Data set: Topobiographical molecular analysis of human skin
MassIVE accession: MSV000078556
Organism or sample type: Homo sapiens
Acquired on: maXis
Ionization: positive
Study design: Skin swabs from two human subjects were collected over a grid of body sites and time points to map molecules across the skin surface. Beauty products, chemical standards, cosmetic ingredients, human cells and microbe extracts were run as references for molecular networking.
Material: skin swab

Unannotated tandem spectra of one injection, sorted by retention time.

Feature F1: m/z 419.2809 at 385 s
94.041|5,105.030|5,119.079|5,125.067|5,131.081|4,163.072|21,171.113|8,177.112|6,195.122|4,281.144|5,290.050|4,290.121|5,309.091|5,316.220|5,347.156|4,378.939|4,386.304|4,419.275|100

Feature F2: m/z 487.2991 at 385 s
133.085|26,154.933|9,165.091|14,166.089|9,177.109|19,178.109|9,213.223|31,217.142|9,227.139|9,239.147|30,257.243|22,261.225|12,359.202|29,360.211|11,407.337|100,408.335|35,409.339|11,485.351|22

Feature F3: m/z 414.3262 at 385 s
147.077|7,156.110|8,165.089|17,165.995|7,177.108|11,182.100|8,188.129|7,190.161|7,209.117|16,227.126|7,269.212|7,271.153|100,272.156|25,309.185|7,341.159|7,371.196|7,397.294|30,398.285|8

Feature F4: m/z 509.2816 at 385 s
121.101|8,135.076|9,219.124|4,221.132|5,297.222|5,405.913|4,415.258|4,421.223|5,429.316|100,429.377|4,430.320|18,431.315|7,457.255|4,485.803|7,487.811|6,488.834|5,492.347|4,507.327|98

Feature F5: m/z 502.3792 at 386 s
133.085|27,165.089|9,177.113|13,239.150|11,247.205|8,291.229|19,292.234|8,335.256|11,359.205|44,360.207|13,407.335|98,408.339|20,424.362|21,425.364|9,441.321|9,485.345|100,486.349|40,502.372|38

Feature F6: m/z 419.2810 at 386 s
97.065|2,105.032|2,106.037|2,148.083|2,151.072|2,163.074|10,164.078|4,188.105|2,256.179|2,263.234|2,269.114|2,271.150|2,273.156|3,309.262|2,348.279|2,369.172|2,417.299|2,419.277|100

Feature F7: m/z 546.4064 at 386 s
112.989|10,118.077|9,121.064|11,133.085|13,165.084|15,175.070|14,177.109|14,284.152|10,335.258|13,390.194|10,403.229|25,404.237|11,451.327|12,485.342|12,504.327|12,529.376|100,530.386|32,546.399|67

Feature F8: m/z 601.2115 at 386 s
119.084|4,133.085|4,155.098|5,163.072|6,177.112|6,203.186|4,225.115|4,233.073|11,270.246|4,283.259|4,321.246|4,327.174|4,365.138|4,580.730|4,593.927|4,599.301|4,599.359|10,601.204|100

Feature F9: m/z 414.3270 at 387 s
133.085|11,143.103|5,145.032|4,147.080|4,163.071|11,165.091|8,199.120|4,202.025|5,209.116|6,210.121|4,227.127|8,271.152|100,272.156|18,273.150|9,291.228|11,380.283|5,397.292|32,398.293|10

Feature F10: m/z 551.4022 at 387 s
102.068|7,133.083|11,139.105|6,221.142|7,308.333|6,333.182|7,429.325|6,452.358|8,468.389|11,473.343|41,474.346|12,542.882|36,543.379|13,543.880|8,545.865|8,549.333|11,549.899|9,551.394|100

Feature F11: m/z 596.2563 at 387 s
105.033|77,133.084|16,149.059|92,150.067|16,163.073|100,164.080|32,177.113|13,193.084|29,194.089|11,221.117|25,251.124|11,254.137|10,269.241|21,283.262|18,341.098|46,342.108|20,370.133|12,481.261|11

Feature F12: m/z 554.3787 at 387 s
102.067|17,121.099|16,133.084|24,147.117|15,196.021|15,284.129|16,333.186|18,473.342|100,474.347|42,542.878|48,543.384|20,543.876|17,545.361|39,545.865|17,551.392|71,551.896|81,552.376|19,554.378|95
